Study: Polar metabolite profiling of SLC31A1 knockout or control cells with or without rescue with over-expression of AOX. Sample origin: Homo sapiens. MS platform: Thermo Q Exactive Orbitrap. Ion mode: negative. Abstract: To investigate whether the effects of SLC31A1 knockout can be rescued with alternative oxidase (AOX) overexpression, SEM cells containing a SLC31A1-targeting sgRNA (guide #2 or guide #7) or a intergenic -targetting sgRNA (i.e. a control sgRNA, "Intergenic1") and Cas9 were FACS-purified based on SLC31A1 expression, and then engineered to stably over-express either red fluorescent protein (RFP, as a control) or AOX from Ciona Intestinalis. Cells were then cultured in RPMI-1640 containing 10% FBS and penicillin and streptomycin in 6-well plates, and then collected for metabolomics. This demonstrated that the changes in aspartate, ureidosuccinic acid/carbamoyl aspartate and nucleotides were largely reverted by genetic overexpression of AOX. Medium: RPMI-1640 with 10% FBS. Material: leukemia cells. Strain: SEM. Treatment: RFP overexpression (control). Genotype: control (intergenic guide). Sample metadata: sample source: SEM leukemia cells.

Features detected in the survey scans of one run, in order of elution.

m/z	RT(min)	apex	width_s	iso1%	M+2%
255.234	4.40	7.5e5	9	-	-
88.106	4.40	1.6e6	15	-	-
150.002	4.40	1.6e6	19	-	-
241.975	4.40	1.4e6	14	-	-
233.977	4.40	1.4e6	6	-	-
307.128	4.48	1.5e6	10	-	-
78.906	4.48	1.1e6	9	-	-
302.015	4.48	9.1e5	10	-	-
76.748	4.53	1.4e6	16	-	-
112.987	4.55	1.6e6	12	-	-
150.002	4.55	1.0e6	7	-	-
169.996	4.60	1.5e6	6	-	-
307.129	4.60	1.5e6	5	-	-
147.015	4.62	1.5e6	9	-	-
259.095	4.62	8.6e5	5	-	-
243.989	4.64	1.5e6	52	-	-
138.002	4.65	1.3e6	7	-	-
246.986	4.65	1.3e6	6	-	-
176.018	4.65	1.2e6	7	-	-
175.025	4.70	1.3e6	6	-	-
153.946	4.72	1.4e6	9	-	-
241.974	4.75	1.6e6	9	-	-
138.968	4.77	1.2e6	9	-	-
303.957	4.79	1.1e6	19	-	-
428.935	4.82	1.6e6	18	-	-
139.030	4.82	1.4e6	7	-	-
275.013	4.87	1.2e6	6	-	-
289.982	4.91	7.6e5	6	-	-
228.997	4.92	1.1e6	8	-	-
76.748	4.92	1.0e6	9	-	-
78.906	4.94	1.3e6	31	-	-
263.974	4.94	1.1e6	7	-	-
259.949	4.96	8.5e5	10	-	-
302.015	4.99	1.5e6	22	-	-
303.993	4.99	6.8e5	6	-	-
260.013	5.01	1.1e6	19	-	-
138.002	5.02	1.5e6	7	-	-
273.984	5.04	1.6e6	7	-	-
138.943	5.04	1.3e6	6	-	-
241.974	5.07	1.6e6	13	-	-
310.977	5.07	1.3e6	6	-	-
138.968	5.09	1.2e6	19	-	-
305.979	5.12	1.4e6	10	-	-
263.973	5.12	9.6e5	7	-	-
306.841	5.14	1.3e6	6	-	-
189.979	5.17	1.6e6	13	-	-
76.748	5.17	1.1e6	7	-	-
228.997	5.19	8.7e5	6	-	-
230.995	5.19	1.5e6	6	-	-
151.994	5.19	1.3e6	7	-	-
135.057	5.19	1.2e6	7	-	-
235.978	5.22	1.4e6	9	-	-
270.042	5.22	1.4e6	10	-	-
310.977	5.22	9.3e5	5	-	-
178.987	5.24	1.5e6	15	-	-
199.022	5.24	1.0e6	13	-	-
140.990	5.24	1.0e6	6	-	-
399.960	5.24	7.4e5	4	-	-
307.129	5.28	8.0e5	5	-	-
234.985	5.29	1.4e6	15	-	-
292.965	5.29	8.6e5	21	-	-
255.233	5.29	7.5e5	21	-	-
302.015	5.29	5.4e5	6	-	-
169.995	5.31	9.2e5	9	-	-
364.992	5.33	7.5e5	12	-	-
277.009	5.34	8.6e5	3	-	-
260.013	5.38	5.4e5	7	-	-
154.003	5.39	1.5e6	7	-	-
353.975	5.39	1.1e6	9	-	-
168.046	5.39	1.1e6	7	-	-
258.026	5.41	8.8e5	13	-	-
262.983	5.41	1.5e6	7	-	-
122.025	5.41	1.1e6	34	-	-
222.982	5.41	1.0e6	16	-	-
215.988	5.41	9.8e5	6	-	-
243.985	5.41	8.7e5	16	-	-
234.970	5.41	8.5e5	13	-	-
128.035	5.41	6.8e5	6	-	-
594.979	5.43	6.1e5	38	-	-
154.994	5.44	1.3e6	9	-	-
246.023	5.44	9.3e5	12	-	-
416.948	5.44	6.8e5	4	-	-
306.841	5.44	6.0e5	3	-	-
202.987	5.46	1.2e6	13	-	-
257.938	5.46	7.6e5	4	-	-
257.868	5.49	1.5e6	5	-	-
150.002	5.49	1.4e6	30	-	-
138.968	5.49	9.3e5	9	-	-
156.996	5.49	9.1e5	9	-	-
212.018	5.49	8.2e5	15	-	-
257.875	5.51	1.2e6	6	-	-
175.486	5.51	1.2e6	9	-	-
87.996	5.51	1.2e6	10	-	-
189.992	5.51	9.6e5	15	-	-
228.008	5.51	7.6e5	6	-	-
178.987	5.51	7.3e5	10	-	-
186.957	5.51	5.4e5	7	-	-
395.914	5.53	8.5e5	74	-	-
261.061	5.53	4.0e5	6	-	-
353.975	5.54	6.6e5	6	-	-
